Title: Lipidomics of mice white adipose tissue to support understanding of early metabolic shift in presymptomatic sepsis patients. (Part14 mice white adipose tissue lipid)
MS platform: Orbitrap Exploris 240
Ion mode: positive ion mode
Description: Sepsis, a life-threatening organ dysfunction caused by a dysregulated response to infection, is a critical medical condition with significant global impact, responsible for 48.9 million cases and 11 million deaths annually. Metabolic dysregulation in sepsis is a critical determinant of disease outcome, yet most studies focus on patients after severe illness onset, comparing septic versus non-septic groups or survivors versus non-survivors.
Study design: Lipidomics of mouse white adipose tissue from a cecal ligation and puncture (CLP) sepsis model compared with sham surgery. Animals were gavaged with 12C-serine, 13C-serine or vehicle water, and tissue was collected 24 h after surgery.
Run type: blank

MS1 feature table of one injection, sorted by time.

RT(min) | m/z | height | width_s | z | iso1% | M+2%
11.68 | 1100.266 | 8.3e5 | 18 | 1 | 96 | 90
11.70 | 1104.174 | 1.9e5 | 19 | - | - | -
11.73 | 1148.306 | 1.3e5 | 14 | - | - | -
11.74 | 1086.250 | 2.2e5 | 18 | 1 | 105 | 101
11.75 | 1072.234 | 5.0e5 | 17 | - | - | -
11.75 | 1075.232 | 2.9e5 | 19 | 1 | 54 | 18
11.80 | 1073.236 | 4.7e5 | 19 | 1 | 98 | -
11.81 | 1067.132 | 1.3e5 | 19 | - | - | -
11.88 | 1137.254 | 2.4e5 | 13 | - | - | -
11.91 | 1134.255 | 3.0e5 | 13 | 1 | 107 | 105
11.91 | 1190.316 | 1.7e5 | 10 | 1 | 97 | -
11.91 | 1138.252 | 1.4e5 | 11 | - | - | -
11.91 | 1193.316 | 1.3e5 | 11 | 1 | 61 | 29
11.94 | 1192.316 | 1.9e5 | 12 | - | - | -
11.98 | 1077.271 | 1.9e5 | 12 | 1 | 97 | 66
11.98 | 1076.274 | 1.6e5 | 12 | - | - | -
12.00 | 788.269 | 7.4e5 | 10 | 1 | 69 | 57
12.03 | 728.229 | 4.1e5 | 11 | 1 | 62 | 52
12.07 | 989.185 | 1.6e5 | 7 | - | - | -
12.08 | 1026.282 | 5.7e5 | 11 | 1 | 103 | 101
12.09 | 1040.298 | 6.8e5 | 13 | 1 | 97 | 91
12.09 | 1005.166 | 6.5e5 | 12 | 1 | 94 | 101
12.09 | 991.185 | 2.5e5 | 11 | 1 | 74 | 37
12.09 | 990.190 | 2.4e5 | 10 | - | - | -
12.10 | 1012.268 | 1.9e6 | 11 | 1 | 101 | 93
12.10 | 950.201 | 2.0e5 | 11 | 1 | 93 | -
12.10 | 1010.251 | 1.3e5 | 10 | 1 | 91 | -
12.11 | 989.241 | 7.1e5 | 13 | 1 | 37 | -
12.11 | 712.289 | 1.6e5 | 13 | - | - | -
12.13 | 937.270 | 2.1e5 | 9 | 1 | 80 | 47
12.13 | 936.270 | 1.9e5 | 11 | - | - | -
12.14 | 964.301 | 2.6e5 | 11 | 1 | 95 | -
12.14 | 949.199 | 1.8e5 | 13 | - | - | -
12.18 | 1086.249 | 2.6e5 | 13 | - | - | -
12.19 | 1011.165 | 1.5e5 | 13 | - | - | -
12.21 | 1072.234 | 5.6e5 | 13 | 1 | 84 | 87
12.21 | 1087.250 | 2.7e5 | 11 | 1 | 90 | 55
12.22 | 1100.266 | 1.1e6 | 13 | 1 | 106 | 106
12.22 | 1148.308 | 1.4e5 | 13 | - | - | -
12.23 | 1150.307 | 1.7e5 | 13 | 1 | 68 | 34
12.23 | 1010.166 | 1.7e5 | 16 | - | - | -
12.25 | 740.265 | 8.4e5 | 11 | 1 | 73 | 55
12.25 | 1134.254 | 7.6e5 | 13 | - | - | -
12.27 | 1162.285 | 1.9e5 | 8 | 1 | 102 | 107
12.27 | 1149.308 | 1.4e5 | 12 | - | - | -
12.29 | 610.221 | 8.7e5 | 12 | 1 | 60 | 44
12.29 | 1191.317 | 4.3e5 | 12 | 1 | 86 | 59
12.29 | 1190.316 | 3.4e5 | 11 | - | - | -
12.30 | 1135.254 | 8.0e5 | 11 | 1 | 94 | -
12.30 | 1138.252 | 3.4e5 | 11 | 1 | 46 | 23
12.31 | 622.221 | 1.8e5 | 9 | 1 | 60 | 43
12.42 | 834.261 | 3.5e5 | 14 | 1 | 72 | 58
12.44 | 1011.326 | 2.5e5 | 9 | - | - | -
12.44 | 1013.324 | 1.4e5 | 11 | - | - | -
12.47 | 777.233 | 2.9e5 | 39 | - | - | -
12.47 | 1010.325 | 2.7e5 | 13 | - | - | -
12.47 | 1030.173 | 1.5e5 | 5 | - | - | -
12.47 | 781.581 | 1.4e5 | 5 | - | - | -
12.48 | 670.265 | 7.2e5 | 10 | 1 | 48 | 25
12.48 | 941.284 | 2.5e5 | 11 | 1 | 63 | -
12.48 | 1012.325 | 2.3e5 | 10 | - | - | -
12.48 | 556.174 | 1.9e5 | 15 | - | - | -
12.48 | 701.528 | 1.6e5 | 7 | - | - | -
12.49 | 359.029 | 2.8e5 | 12 | - | - | -
12.49 | 258.098 | 1.8e5 | 108 | - | - | -
12.49 | 226.891 | 1.3e5 | 9 | - | - | -
12.51 | 1086.248 | 1.9e5 | 10 | 1 | 99 | -
12.51 | 285.010 | 1.8e5 | 12 | - | - | -
12.51 | 1067.133 | 1.8e5 | 9 | - | - | -
12.51 | 1028.177 | 1.7e5 | 12 | - | - | -
12.51 | 520.333 | 1.5e5 | 27 | - | - | -
12.52 | 894.390 | 2.8e5 | 8 | - | - | -
12.52 | 203.081 | 2.5e5 | 12 | - | - | -
12.52 | 223.328 | 1.4e5 | 9 | - | - | -
12.52 | 1105.265 | 1.4e5 | 13 | - | - | -
12.53 | 355.070 | 6.3e5 | 11 | 1 | 30 | -
12.53 | 915.230 | 5.0e5 | 12 | - | - | -
12.53 | 299.062 | 4.8e5 | 15 | - | - | -
12.53 | 817.212 | 4.5e5 | 11 | - | - | -
12.53 | 894.413 | 4.2e5 | 10 | - | - | -
12.53 | 536.165 | 1.7e5 | 16 | - | - | -
12.53 | 373.099 | 1.7e5 | 11 | - | - | -
12.53 | 223.078 | 1.3e5 | 11 | - | - | -
12.54 | 936.343 | 7.1e5 | 10 | - | - | -
12.54 | 815.213 | 5.8e5 | 10 | - | - | -
12.54 | 816.216 | 4.9e5 | 8 | - | - | -
12.54 | 203.086 | 4.9e5 | 10 | - | - | -
12.54 | 938.283 | 4.7e5 | 12 | 1 | 95 | 85
12.54 | 894.205 | 3.6e5 | 10 | - | - | -
12.54 | 1029.175 | 2.2e5 | 12 | - | - | -
12.54 | 521.328 | 1.5e5 | 11 | - | - | -
12.54 | 1065.135 | 1.4e5 | 6 | - | - | -
12.54 | 308.026 | 1.4e5 | 9 | - | - | -
12.55 | 1100.266 | 6.6e5 | 10 | - | - | -
12.55 | 933.324 | 4.9e5 | 10 | - | - | -
12.55 | 268.978 | 2.8e5 | 11 | - | - | -
12.55 | 906.315 | 2.2e5 | 12 | - | - | -
12.55 | 778.231 | 2.0e5 | 81 | - | - | -
12.55 | 832.241 | 2.0e5 | 12 | - | - | -
12.55 | 1088.250 | 1.9e5 | 12 | 1 | 61 | -
12.55 | 694.520 | 1.5e5 | 9 | - | - | -
12.55 | 597.224 | 1.4e5 | 70 | - | - | -
12.56 | 1101.267 | 7.6e5 | 11 | 1 | 95 | 73
12.56 | 1072.235 | 4.4e5 | 11 | 1 | 94 | -
12.56 | 1066.135 | 1.8e5 | 10 | - | - | -
12.56 | 429.089 | 1.4e5 | 16 | - | - | -
12.56 | 415.037 | 1.4e5 | 10 | - | - | -
12.56 | 227.450 | 1.3e5 | 10 | - | - | -
12.57 | 934.343 | 9.0e5 | 10 | 1 | 72 | -
12.57 | 919.309 | 4.3e5 | 12 | - | - | -
12.57 | 937.345 | 3.7e5 | 10 | 1 | 47 | -
12.57 | 818.211 | 3.1e5 | 3 | - | - | -
12.57 | 900.294 | 2.9e5 | 9 | - | - | -
12.57 | 1051.160 | 2.2e5 | 9 | - | - | -
12.58 | 914.232 | 6.5e5 | 14 | - | - | -
12.58 | 239.149 | 2.1e5 | 31 | - | - | -
12.59 | 1074.233 | 3.3e5 | 12 | 1 | 73 | -
12.59 | 907.314 | 1.8e5 | 12 | - | - | -
12.59 | 832.504 | 1.3e5 | 9 | - | - | -
12.60 | 776.232 | 3.0e5 | 77 | - | - | -
12.60 | 587.366 | 1.4e5 | 9 | - | - | -
12.62 | 916.230 | 2.2e5 | 12 | - | - | -
12.63 | 745.263 | 1.9e5 | 12 | - | - | -
12.63 | 836.218 | 1.5e5 | 8 | - | - | -
12.66 | 282.905 | 3.3e5 | 155 | - | - | -
12.66 | 950.268 | 1.4e5 | 6 | - | - | -
12.67 | 936.270 | 5.1e5 | 3 | 1 | 74 | -
12.68 | 835.219 | 1.6e5 | 12 | - | - | -
12.71 | 670.240 | 1.9e5 | 15 | - | - | -
12.71 | 760.223 | 1.3e5 | 9 | - | - | -
12.72 | 1009.165 | 2.8e5 | 10 | - | - | -
12.75 | 1029.283 | 6.6e5 | 10 | - | - | -
12.75 | 991.183 | 4.6e5 | 10 | 1 | 65 | 41
12.75 | 989.184 | 2.2e5 | 7 | - | - | -
12.76 | 741.195 | 1.6e6 | 11 | - | - | -
12.76 | 989.240 | 1.5e6 | 14 | 1 | 36 | 9
12.76 | 742.196 | 1.3e6 | 11 | 1 | 74 | -
12.76 | 1011.252 | 2.4e5 | 14 | - | - | -
12.77 | 665.533 | 1.6e5 | 13 | 1 | 48 | -
12.77 | 660.577 | 1.4e5 | 12 | - | - | -
12.77 | 1010.166 | 1.3e5 | 10 | - | - | -
12.78 | 818.279 | 1.7e6 | 11 | 1 | 80 | 60
12.78 | 718.295 | 4.1e5 | 11 | 1 | 41 | 16
12.78 | 1030.283 | 3.7e5 | 11 | 1 | 45 | -
12.79 | 744.195 | 4.8e5 | 10 | 1 | 52 | 20
12.82 | 846.311 | 1.6e5 | 12 | 1 | 76 | -
12.91 | 668.263 | 3.5e5 | 12 | - | - | -
12.94 | 669.264 | 2.2e5 | 12 | - | - | -
13.02 | 1011.326 | 1.8e5 | 15 | - | - | -
13.03 | 1026.283 | 1.5e6 | 9 | 1 | 101 | 86
13.03 | 1005.167 | 1.2e6 | 8 | 1 | 95 | 92
13.03 | 991.187 | 9.7e5 | 7 | 1 | 59 | 41
13.03 | 990.187 | 9.6e5 | 7 | - | - | -
13.03 | 967.211 | 6.2e5 | 9 | - | - | -
13.03 | 877.161 | 2.1e5 | 8 | - | - | -
13.03 | 972.208 | 1.6e5 | 7 | - | - | -
13.04 | 1072.235 | 1.1e6 | 5 | 1 | 105 | 81
13.04 | 1011.251 | 3.6e5 | 7 | - | - | -
13.04 | 1010.252 | 2.5e5 | 8 | - | - | -
13.04 | 1025.264 | 2.0e5 | 9 | - | - | -
13.04 | 936.270 | 1.3e5 | 3 | - | - | -
13.04 | 767.188 | 1.3e5 | 4 | - | - | -
13.05 | 989.188 | 8.9e5 | 7 | - | - | -
13.05 | 969.209 | 7.8e5 | 8 | 1 | 59 | 37
13.05 | 878.161 | 2.9e5 | 7 | 1 | 70 | 45
13.05 | 1010.325 | 1.9e5 | 16 | - | - | -
13.06 | 1049.211 | 4.7e5 | 7 | 1 | 33 | -
13.06 | 1086.249 | 3.7e5 | 7 | - | - | -
13.06 | 1065.133 | 2.3e5 | 8 | 1 | 98 | 77
13.06 | 1149.308 | 2.1e5 | 6 | 1 | 110 | 73
13.06 | 1050.154 | 2.1e5 | 3 | - | - | -
13.06 | 1148.310 | 1.6e5 | 7 | - | - | -
13.06 | 891.214 | 1.5e5 | 7 | 1 | 68 | -
13.06 | 1028.176 | 1.4e5 | 5 | 1 | 98 | -
13.06 | 1052.158 | 1.4e5 | 7 | 1 | 71 | -
13.06 | 1105.174 | 1.4e5 | 4 | 1 | 70 | -
13.07 | 1090.248 | 2.0e5 | 3 | - | - | -
13.07 | 510.525 | 1.5e5 | 5 | - | - | -
13.07 | 584.473 | 1.4e5 | 7 | - | - | -
13.09 | 908.238 | 1.8e6 | 7 | 1 | 91 | 81
13.09 | 616.463 | 2.0e5 | 26 | - | - | -
13.09 | 892.544 | 1.9e5 | 12 | - | - | -
13.09 | 396.332 | 1.5e5 | 11 | - | - | -
13.09 | 927.270 | 1.5e5 | 12 | - | - | -
13.09 | 1043.227 | 1.4e5 | 4 | - | - | -
13.10 | 1119.225 | 3.6e5 | 6 | - | - | -
13.10 | 1053.282 | 2.7e5 | 4 | - | - | -
13.10 | 838.614 | 2.6e5 | 4 | - | - | -
13.10 | 540.447 | 2.3e5 | 10 | - | - | -
13.10 | 572.437 | 1.9e5 | 10 | - | - | -
13.10 | 753.058 | 1.9e5 | 3 | - | - | -
13.10 | 704.516 | 1.8e5 | 9 | - | - | -
13.10 | 817.609 | 1.8e5 | 7 | - | - | -
13.10 | 849.519 | 1.3e5 | 11 | - | - | -
13.11 | 1162.290 | 3.2e5 | 5 | - | - | -
13.11 | 1176.296 | 2.6e5 | 4 | - | - | -
13.11 | 1165.281 | 2.5e5 | 5 | 1 | 84 | -
13.11 | 716.438 | 2.2e5 | 16 | - | - | -
13.11 | 496.421 | 2.0e5 | 14 | - | - | -
13.11 | 868.643 | 1.9e5 | 5 | - | - | -
13.11 | 740.221 | 1.7e5 | 3 | - | - | -
13.11 | 1179.298 | 1.7e5 | 4 | - | - | -
13.11 | 658.511 | 1.5e5 | 11 | - | - | -
13.12 | 802.285 | 8.7e5 | 3 | 1 | 62 | -
13.12 | 1163.289 | 4.5e5 | 5 | - | - | -
13.12 | 1139.256 | 3.1e5 | 6 | - | - | -
13.12 | 556.442 | 2.5e5 | 12 | - | - | -
13.12 | 788.581 | 2.1e5 | 3 | - | - | -
13.12 | 953.265 | 2.1e5 | 3 | - | - | -
13.12 | 757.556 | 1.7e5 | 7 | - | - | -
13.12 | 426.343 | 1.6e5 | 9 | - | - | -
13.12 | 755.055 | 1.5e5 | 5 | - | - | -
13.13 | 651.145 | 1.7e6 | 3 | 1 | 56 | -
13.13 | 834.258 | 1.0e6 | 4 | 1 | 78 | -
13.13 | 1257.187 | 6.4e5 | 5 | 1 | 54 | -
13.13 | 1059.258 | 6.3e5 | 6 | - | - | -
13.13 | 1254.188 | 6.1e5 | 5 | - | - | -
13.13 | 1118.224 | 3.6e5 | 5 | - | - | -
13.13 | 870.309 | 3.5e5 | 3 | 1 | 64 | -
13.13 | 368.425 | 3.2e5 | 9 | - | - | -
13.13 | 830.611 | 2.4e5 | 3 | - | - | -
13.14 | 795.183 | 1.0e6 | 3 | - | - | -
13.14 | 1312.251 | 8.1e5 | 4 | 1 | 57 | -
13.14 | 797.183 | 7.7e5 | 3 | - | - | -
13.14 | 1058.257 | 5.2e5 | 7 | - | - | -
13.14 | 438.379 | 4.6e5 | 7 | - | - | -
13.16 | 803.589 | 1.8e6 | 6 | - | - | -
13.17 | 371.101 | 1.7e6 | 6 | - | - | -
13.17 | 268.331 | 1.5e6 | 4 | - | - | -
13.17 | 227.449 | 1.3e6 | 5 | - | - | -
13.17 | 389.397 | 9.7e5 | 23 | - | - | -
13.18 | 1086.322 | 1.9e6 | 5 | 1 | 85 | 76
13.18 | 1190.316 | 1.9e6 | 7 | - | - | -
13.18 | 1057.286 | 1.7e6 | 3 | - | - | -
13.18 | 268.081 | 1.7e6 | 4 | - | - | -
13.18 | 776.574 | 1.7e6 | 7 | - | - | -
13.18 | 268.581 | 1.6e6 | 4 | - | - | -
13.18 | 360.363 | 1.6e6 | 13 | - | - | -
13.18 | 745.548 | 1.5e6 | 5 | - | - | -
13.18 | 813.596 | 1.5e6 | 4 | - | - | -
13.18 | 429.089 | 1.3e6 | 5 | - | - | -
13.18 | 853.624 | 1.1e6 | 8 | - | - | -
13.18 | 702.214 | 9.1e5 | 15 | - | - | -
13.19 | 445.120 | 1.4e6 | 5 | - | - | -
13.19 | 796.582 | 1.4e6 | 6 | - | - | -
13.19 | 741.546 | 1.3e6 | 5 | - | - | -
13.19 | 785.452 | 8.8e5 | 6 | - | - | -
13.21 | 766.563 | 1.6e6 | 3 | - | - | -
13.22 | 991.187 | 1.3e6 | 3 | - | - | -
13.22 | 1005.166 | 1.1e6 | 3 | - | - | -
13.22 | 1007.166 | 9.5e5 | 3 | - | - | -
13.23 | 799.588 | 1.2e6 | 5 | - | - | -
13.23 | 835.259 | 1.1e6 | 3 | 1 | 77 | -
13.23 | 732.542 | 8.6e5 | 5 | - | - | -
13.23 | 750.558 | 7.8e5 | 23 | - | - | -
13.23 | 763.564 | 6.5e5 | 3 | - | - | -
13.23 | 684.203 | 5.3e5 | 20 | - | - | -
13.24 | 834.257 | 1.2e6 | 3 | - | - | -
13.24 | 832.611 | 1.1e6 | 7 | - | - | -
13.24 | 794.459 | 1.1e6 | 3 | - | - | -
13.24 | 817.604 | 1.1e6 | 7 | - | - | -
13.24 | 740.548 | 9.6e5 | 3 | - | - | -
13.24 | 834.615 | 9.5e5 | 7 | - | - | -
13.24 | 781.576 | 7.8e5 | 10 | - | - | -
13.24 | 774.570 | 7.6e5 | 7 | - | - | -
13.24 | 819.854 | 7.1e5 | 5 | - | - | -
13.24 | 830.610 | 7.0e5 | 9 | - | - | -
13.24 | 825.358 | 6.9e5 | 7 | - | - | -
13.24 | 1125.833 | 5.3e5 | 5 | - | - | -
13.24 | 763.440 | 4.8e5 | 4 | - | - | -
13.24 | 438.379 | 4.2e5 | 9 | - | - | -
13.25 | 748.553 | 1.1e6 | 6 | - | - | -
13.25 | 847.122 | 7.7e5 | 5 | - | - | -
13.25 | 817.978 | 6.8e5 | 7 | - | - | -
13.25 | 788.833 | 6.1e5 | 4 | - | - | -
13.25 | 783.577 | 4.8e5 | 8 | - | - | -
13.26 | 754.888 | 9.1e5 | 3 | - | - | -
13.26 | 819.727 | 6.4e5 | 9 | - | - | -
13.26 | 769.568 | 6.1e5 | 10 | - | - | -
13.26 | 821.605 | 6.0e5 | 9 | - | - | -
13.26 | 839.617 | 5.9e5 | 10 | - | - | -
13.26 | 808.720 | 5.6e5 | 7 | - | - | -
13.26 | 790.956 | 5.5e5 | 4 | - | - | -
13.26 | 921.676 | 5.4e5 | 7 | - | - | -
13.26 | 845.368 | 5.3e5 | 7 | - | - | -
13.26 | 808.846 | 5.3e5 | 8 | - | - | -
13.26 | 787.078 | 5.3e5 | 4 | 2 | 115 | -
13.26 | 753.332 | 4.8e5 | 7 | - | - | -
13.27 | 766.234 | 9.1e5 | 6 | - | - | -
13.27 | 779.242 | 8.2e5 | 8 | - | - | -
13.27 | 836.115 | 7.9e5 | 7 | - | - | -
13.27 | 927.489 | 7.7e5 | 5 | - | - | -
13.27 | 756.562 | 7.7e5 | 8 | - | - | -
13.27 | 835.991 | 7.2e5 | 7 | - | - | -
13.27 | 814.346 | 6.7e5 | 5 | - | - | -
13.27 | 827.232 | 6.7e5 | 3 | - | - | -
13.27 | 761.448 | 6.5e5 | 6 | - | - | -
13.27 | 854.378 | 6.4e5 | 5 | - | - | -
13.27 | 761.340 | 6.3e5 | 6 | - | - | -
13.27 | 780.797 | 6.2e5 | 5 | - | - | -
13.27 | 821.480 | 6.0e5 | 5 | - | - | -
13.27 | 821.728 | 5.9e5 | 5 | - | - | -
13.27 | 768.566 | 5.1e5 | 7 | - | - | -
13.27 | 777.828 | 4.9e5 | 7 | - | - | -
13.27 | 797.713 | 4.7e5 | 6 | - | - | -
13.27 | 916.085 | 4.2e5 | 5 | - | - | -
13.27 | 804.969 | 3.9e5 | 6 | - | - | -
13.27 | 496.421 | 3.7e5 | 6 | - | - | -
13.28 | 1297.343 | 1.8e6 | 4 | 1 | 99 | 77
13.28 | 1296.344 | 1.4e6 | 4 | - | - | -
13.28 | 772.569 | 9.5e5 | 10 | - | - | -
13.28 | 797.836 | 8.0e5 | 7 | - | - | -
13.28 | 812.473 | 7.5e5 | 7 | - | - | -
13.28 | 803.470 | 7.2e5 | 5 | - | - | -
13.28 | 805.214 | 6.9e5 | 4 | - | - | -
13.28 | 803.092 | 6.8e5 | 8 | - | - | -
13.28 | 825.106 | 6.8e5 | 7 | - | - | -
13.28 | 859.631 | 5.9e5 | 10 | - | - | -
13.28 | 776.075 | 5.8e5 | 7 | - | - | -
13.28 | 834.364 | 5.6e5 | 6 | - | - | -
13.28 | 837.991 | 5.6e5 | 3 | - | - | -
13.28 | 767.898 | 5.5e5 | 5 | - | - | -
13.28 | 843.371 | 5.5e5 | 5 | - | - | -
13.28 | 852.626 | 4.9e5 | 7 | - | - | -
13.28 | 894.659 | 4.9e5 | 8 | - | - | -
13.28 | 779.454 | 4.5e5 | 7 | - | - | -
13.28 | 785.798 | 4.0e5 | 6 | - | - | -
13.28 | 992.737 | 3.4e5 | 10 | - | - | -
13.28 | 1236.263 | 3.4e5 | 18 | - | - | -
13.28 | 803.213 | 3.3e5 | 6 | - | - | -
13.29 | 764.573 | 1.2e6 | 21 | - | - | -
13.29 | 777.574 | 1.1e6 | 6 | - | - | -
13.29 | 990.241 | 1.1e6 | 7 | - | - | -
13.29 | 1222.325 | 8.1e5 | 4 | 1 | 122 | -
13.29 | 782.576 | 6.8e5 | 7 | - | - | -
13.29 | 828.858 | 6.3e5 | 6 | - | - | -
13.29 | 892.659 | 6.3e5 | 10 | - | - | -
13.29 | 782.354 | 6.2e5 | 5 | - | - | -
13.29 | 854.129 | 6.1e5 | 5 | - | - | -
13.29 | 838.114 | 5.3e5 | 7 | - | - | -
13.29 | 769.346 | 4.3e5 | 6 | - | - | -
13.29 | 741.551 | 4.0e5 | 5 | - | - | -
13.29 | 867.138 | 4.0e5 | 4 | - | - | -
13.29 | 812.098 | 3.1e5 | 5 | - | - | -
13.30 | 805.096 | 9.1e5 | 10 | - | - | -
13.30 | 1116.323 | 7.7e5 | 3 | - | - | -
13.30 | 950.703 | 7.2e5 | 9 | - | - | -
13.30 | 859.756 | 7.0e5 | 5 | - | - | -
13.30 | 792.332 | 6.7e5 | 3 | - | - | -
13.30 | 786.830 | 6.5e5 | 3 | - | - | -
13.30 | 811.602 | 6.5e5 | 9 | - | - | -
13.30 | 743.549 | 6.1e5 | 7 | - | - | -
13.30 | 854.253 | 5.9e5 | 6 | - | - | -
13.30 | 777.690 | 5.9e5 | 3 | - | - | -
13.30 | 794.210 | 5.7e5 | 10 | - | - | -
13.30 | 764.452 | 5.4e5 | 7 | - | - | -
13.30 | 799.840 | 5.4e5 | 5 | - | - | -
13.30 | 771.013 | 5.2e5 | 3 | - | - | -
13.30 | 781.452 | 4.7e5 | 7 | - | - | -
13.30 | 793.695 | 4.6e5 | 4 | - | - | -
13.30 | 795.962 | 4.4e5 | 4 | - | - | -
13.30 | 939.300 | 4.2e5 | 8 | - | - | -
13.30 | 1169.612 | 4.1e5 | 3 | - | - | -
13.30 | 770.903 | 3.8e5 | 9 | - | - | -
13.30 | 1169.865 | 3.4e5 | 5 | - | - | -
13.31 | 826.984 | 1.0e6 | 3 | - | - | -
13.31 | 819.604 | 9.5e5 | 7 | - | - | -
13.31 | 754.669 | 6.7e5 | 3 | - | - | -
13.31 | 775.573 | 6.7e5 | 10 | 3 | 108 | -
13.31 | 797.029 | 6.5e5 | 6 | - | - | -
13.31 | 795.587 | 6.2e5 | 8 | - | - | -
13.31 | 785.581 | 6.1e5 | 8 | 3 | 78 | -
13.31 | 846.625 | 6.0e5 | 11 | - | - | -
13.31 | 832.364 | 5.8e5 | 3 | - | - | -
13.31 | 826.858 | 5.7e5 | 4 | - | - | -
13.31 | 772.454 | 5.7e5 | 8 | - | - | -
13.31 | 1169.365 | 5.6e5 | 5 | - | - | -
13.31 | 839.493 | 5.1e5 | 6 | - | - | -
13.31 | 828.610 | 5.0e5 | 9 | - | - | -
13.31 | 766.009 | 4.8e5 | 3 | - | - | -
13.31 | 785.361 | 4.8e5 | 4 | - | - | -
13.31 | 764.341 | 4.7e5 | 5 | 3 | 133 | -
13.31 | 852.502 | 4.4e5 | 4 | - | - | -
13.31 | 783.454 | 4.4e5 | 5 | - | - | -
13.31 | 833.990 | 4.3e5 | 7 | - | - | -
13.31 | 813.977 | 4.1e5 | 6 | 2 | 108 | -
13.31 | 774.349 | 4.0e5 | 4 | - | - | -
13.31 | 1140.343 | 4.0e5 | 6 | - | - | -
13.31 | 837.739 | 3.9e5 | 6 | - | - | -
13.31 | 939.500 | 3.3e5 | 8 | - | - | -
13.33 | 819.481 | 7.9e5 | 5 | - | - | -
13.33 | 837.617 | 7.6e5 | 7 | - | - | -
13.33 | 848.624 | 7.4e5 | 10 | - | - | -
13.33 | 808.261 | 6.9e5 | 3 | - | - | -
13.33 | 832.492 | 5.7e5 | 9 | - | - | -
13.33 | 795.364 | 5.7e5 | 7 | - | - | -
13.33 | 826.734 | 5.6e5 | 8 | - | - | -
13.33 | 1183.874 | 5.5e5 | 6 | 2 | 74 | -
13.33 | 806.715 | 5.3e5 | 7 | - | - | -
13.33 | 787.024 | 5.2e5 | 5 | - | - | -
